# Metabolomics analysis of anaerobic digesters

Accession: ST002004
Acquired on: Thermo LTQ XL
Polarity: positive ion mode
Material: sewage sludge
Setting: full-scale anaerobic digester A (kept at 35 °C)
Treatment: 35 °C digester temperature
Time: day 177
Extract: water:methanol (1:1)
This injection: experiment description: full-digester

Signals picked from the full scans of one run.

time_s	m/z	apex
619	286.124	2.0e4
619	66.149	1.3e4
620	286.120	5.0e4
620	326.065	2.4e4
620	571.219	1.9e4
620	553.207	1.6e4
620	222.112	1.2e4
621	572.159	1.8e4
621	450.216	1.8e4
621	269.097	1.4e4
621	346.170	1.1e4
622	341.023	3.6e5
622	268.097	5.1e4
622	320.100	4.4e4
622	212.086	2.9e4
622	330.151	2.8e4
622	116.070	1.3e4
623	263.178	5.8e4
623	326.067	4.0e4
623	178.125	3.7e4
623	201.026	1.9e4
623	194.117	1.0e4
623	74.096	7.5e4
623	192.141	6.8e4
623	101.071	5.8e4
624	165.109	3.9e5
624	60.044	3.6e5
624	123.091	1.4e5
624	449.216	1.4e5
624	325.072	5.8e4
624	281.189	5.4e4
624	81.987	3.1e4
624	196.952	2.4e4
624	226.122	2.0e4
624	242.087	1.9e4
624	378.980	1.7e4
624	479.276	1.7e4
624	146.099	1.4e4
624	332.058	1.2e4
624	114.091	1.1e4
625	158.996	2.7e4
625	268.082	1.3e4
625	401.036	1.2e4
626	181.028	7.2e4
626	609.175	3.7e4
626	246.206	3.5e4
626	288.117	3.0e4
626	204.141	1.6e4
626	146.094	1.6e4
626	125.070	1.1e4
626	331.171	9.8e3
627	176.139	2.0e5
627	136.940	5.9e4
627	303.061	3.4e4
627	219.017	3.4e4
627	158.012	2.0e4
627	289.113	1.7e4
627	305.087	1.5e4
627	297.159	1.2e4
628	170.128	3.3e4
628	218.033	2.3e4
628	199.039	1.7e4
628	458.636	1.4e4
629	140.001	6.8e4
629	363.005	6.3e4
630	450.648	4.9e4
630	463.302	3.0e4
630	360.958	1.1e4
631	593.201	1.8e5
631	180.978	7.5e4
631	347.031	2.0e5
631	277.061	7.8e4
631	568.175	4.0e4
631	146.093	2.0e4
631	563.147	1.6e4
631	242.105	1.3e4
631	104.107	1.2e4
632	299.044	8.1e4
632	349.027	2.4e4
633	239.111	6.2e4
633	239.100	5.5e4
633	239.095	2.7e4
633	122.964	2.6e4
633	204.967	1.3e4
634	104.988	1.4e5
634	261.094	3.5e4
635	369.014	7.5e4
635	82.026	5.0e4
635	261.082	4.8e4
635	262.084	1.7e4
635	507.328	1.6e4
635	121.974	1.4e4
636	611.082	7.1e4
636	521.168	3.8e4
636	283.075	3.4e4
636	240.103	3.2e4
636	381.047	2.8e4
636	451.017	2.6e4
636	172.979	1.3e4
637	543.150	4.6e4
637	499.186	4.4e4
637	165.009	2.8e4
637	590.157	2.6e4
638	447.076	3.3e5
638	529.078	1.4e5
638	331.081	5.0e4
638	477.204	2.9e4
638	268.984	2.6e4
638	625.154	2.3e4
638	268.989	4.9e4
638	261.083	4.9e4
638	693.085	3.5e4
638	261.101	2.0e4
638	477.208	2.0e4
639	186.983	4.1e4
639	186.974	2.4e4
640	186.990	1.2e5
640	105.007	1.1e5
640	65.012	2.7e4
640	186.973	2.6e4
641	104.961	1.1e5
641	268.991	8.4e4
641	268.985	5.1e4
641	598.013	4.6e4
641	187.032	4.0e4
641	186.958	3.8e4
641	269.126	2.9e4
641	448.979	2.8e4
641	268.935	2.8e4
641	391.103	2.4e4
641	283.065	2.3e4
641	283.047	2.3e4
641	775.091	2.1e4
641	341.028	2.0e4
641	194.557	1.6e4
642	326.957	3.7e4
642	268.975	3.5e4
642	61.310	2.3e4
642	490.962	2.2e4
642	530.981	1.8e4
642	104.743	1.4e4
643	186.979	2.8e4
643	680.018	2.3e4
643	269.062	2.1e4
643	508.991	1.7e4
644	64.018	3.0e4
644	268.981	2.6e4
644	93.808	1.7e4
644	460.119	1.6e4
645	679.015	8.4e4
645	330.060	2.2e4
645	66.149	1.8e4
646	104.995	3.2e5
646	597.010	2.0e5
646	166.016	6.5e4
646	761.018	3.7e4
646	350.994	3.2e4
646	350.991	2.5e4
647	186.991	1.9e5
648	186.999	2.2e5
648	268.992	1.4e5
648	269.006	1.2e5
648	187.069	4.4e4
648	186.983	4.1e4
648	331.081	3.6e4
648	268.978	3.3e4
648	254.983	2.7e4
648	192.141	2.4e4
649	226.988	6.1e4
649	106.045	2.0e4
650	187.003	6.6e4
650	408.959	2.8e4
650	463.303	2.1e4
651	269.013	3.8e4
651	268.986	3.3e4
651	60.044	2.4e5
652	104.977	5.0e4
652	105.007	4.7e4
652	241.000	3.0e4
653	82.026	1.0e5
653	392.095	2.1e4
653	285.976	1.7e4
654	187.006	2.8e4
656	104.961	8.6e4
656	246.951	4.8e4
656	187.004	4.6e4
656	106.996	4.4e4
656	410.930	3.6e4
656	186.977	2.9e4
656	408.962	2.4e4
656	658.091	2.3e4
656	464.126	1.5e4
656	105.039	1.4e4
657	142.938	1.9e5
657	246.923	1.2e5
657	328.927	8.6e4
657	490.963	1.8e4
657	495.086	1.5e4
658	453.083	2.4e4
658	574.935	1.9e4
658	164.920	1.7e5
658	258.131	2.2e4
658	121.974	1.5e4
660	128.953	4.4e4
660	350.994	2.2e4
661	244.954	1.1e5
662	576.086	4.5e4
662	222.005	2.7e4
662	93.809	1.6e4
663	292.959	4.1e4
663	65.012	2.9e4
663	187.012	1.7e4
664	162.950	5.8e4
665	494.083	1.3e5
665	426.988	3.3e4
665	374.962	2.6e4
665	392.095	2.5e4
665	463.303	2.0e4
665	99.360	1.5e4
665	268.993	5.7e4
666	88.075	5.0e4
666	82.945	3.7e4
666	414.077	2.2e4
666	105.038	1.2e4
667	106.996	3.3e4
667	597.171	2.6e4
667	121.969	1.5e4
667	288.118	1.4e4
667	158.996	1.3e4
668	79.989	3.7e5
668	80.948	1.5e5
668	464.126	1.8e4
669	88.075	5.5e4
669	106.971	3.3e4
669	140.068	3.3e4
669	331.076	2.5e4
669	164.947	2.3e4
669	121.974	1.7e4
669	165.016	1.6e4
670	325.072	3.2e4
670	187.007	2.1e4
670	308.079	1.2e4
671	187.005	2.1e4
672	165.113	3.5e4
672	432.979	1.1e4
672	82.945	3.5e4
672	308.103	2.6e4
672	374.963	2.2e4
672	105.008	2.0e4
672	268.978	2.0e4
672	447.076	1.5e4
672	107.966	1.3e4
673	451.150	3.8e4
673	285.975	2.3e4
673	64.019	1.6e4
674	391.103	2.9e4
674	535.085	2.8e4
674	106.045	1.5e4
675	222.005	3.4e4
675	375.251	2.7e4
675	180.894	2.0e4
675	146.094	1.5e4
675	464.624	1.5e4
676	308.087	3.6e4
676	173.787	1.6e4
676	120.101	1.5e4
677	104.107	1.9e5
677	344.984	9.8e4
677	483.624	3.3e4
677	679.014	1.6e4
678	331.081	6.0e4
678	81.987	3.3e4
678	413.085	3.2e4
678	371.079	3.1e4
678	310.099	2.8e4
678	311.095	2.7e4
678	524.623	2.1e4
679	326.065	4.1e4
679	369.014	1.7e4
679	612.984	1.2e4
679	390.099	2.6e5
679	74.096	3.9e4
679	82.945	3.7e4
679	62.981	3.6e4
679	597.172	2.9e4
679	99.360	1.2e4
679	93.809	1.1e4
680	320.094	4.8e4
680	463.626	4.6e4
680	173.078	1.1e4
681	443.628	2.3e4
682	366.975	9.5e4
682	82.026	6.3e4
682	308.103	5.5e4
682	187.000	5.0e4
682	308.089	5.0e4
682	453.082	2.9e4
682	260.928	2.4e4
682	286.106	2.3e4
682	453.633	1.7e4
682	382.949	1.6e4
683	483.621	5.0e4
683	594.204	4.4e4
683	332.074	3.9e4
683	510.056	2.3e4
683	412.582	2.1e4
683	120.968	1.8e4
683	308.110	1.6e4
683	289.113	1.6e4
683	472.631	1.4e4
683	194.555	1.2e4
684	412.081	2.9e5
684	406.072	6.1e4
684	448.978	4.6e4
684	104.976	3.1e4
684	595.198	3.0e4
684	426.989	2.8e4
684	286.970	2.1e4
684	101.070	1.7e4
684	242.962	1.3e4
685	491.608	1.6e4
685	498.253	1.2e4
686	615.184	4.7e4
686	463.303	3.0e4
686	213.090	1.2e4
686	530.980	1.1e4
686	138.937	1.0e4
686	74.096	4.2e4
686	286.107	3.2e4
686	586.181	2.8e4
687	277.061	2.0e4
688	593.201	2.1e5
688	609.175	6.0e4
688	331.081	4.0e4
688	121.974	2.1e4
688	451.646	2.0e4
688	451.616	1.8e4
688	367.978	1.4e4
688	186.958	1.2e4
688	308.933	1.2e4
689	452.635	5.1e4
689	483.624	3.0e4
689	105.007	3.0e4
689	386.073	2.0e4
689	308.113	1.4e4
689	330.063	1.3e4
689	146.094	8.5e3
690	262.981	1.1e5
690	81.988	4.0e4
690	352.005	2.6e4
690	414.077	1.4e4
690	345.169	1.0e4
691	346.051	7.3e4
691	428.054	3.4e4
691	203.972	2.4e4
691	507.328	1.9e4
691	186.977	1.1e4
692	287.117	1.6e5
692	325.073	9.2e4
692	479.276	1.4e4
693	107.966	1.1e4
693	326.067	5.9e4
693	308.091	4.9e4
693	204.967	3.0e4
693	144.927	1.6e4
693	65.012	1.3e4
694	64.016	7.7e4
694	300.946	5.7e4
694	82.026	4.4e4
694	366.054	3.4e4
694	120.964	3.1e4
694	64.008	2.4e4
694	299.044	2.1e4
694	611.173	1.5e4
694	122.945	1.1e4
694	262.091	8.6e3
695	326.067	5.5e4
695	286.106	3.2e4
695	120.968	2.8e4
695	530.980	1.2e4
696	186.991	3.1e4
696	164.106	2.0e4
696	242.961	1.2e4
696	342.931	9.7e3
697	80.948	9.0e4
697	285.975	2.1e4
697	121.969	1.6e4
699	288.117	2.0e4
699	114.091	1.4e4
700	220.941	1.9e4
700	112.895	1.3e4
700	420.279	1.3e4
700	122.964	6.0e4
700	269.098	9.0e3
701	180.987	4.9e4
701	156.042	2.0e4
701	194.554	1.3e4
702	60.044	3.6e5
702	286.107	3.5e4
702	360.958	2.8e4
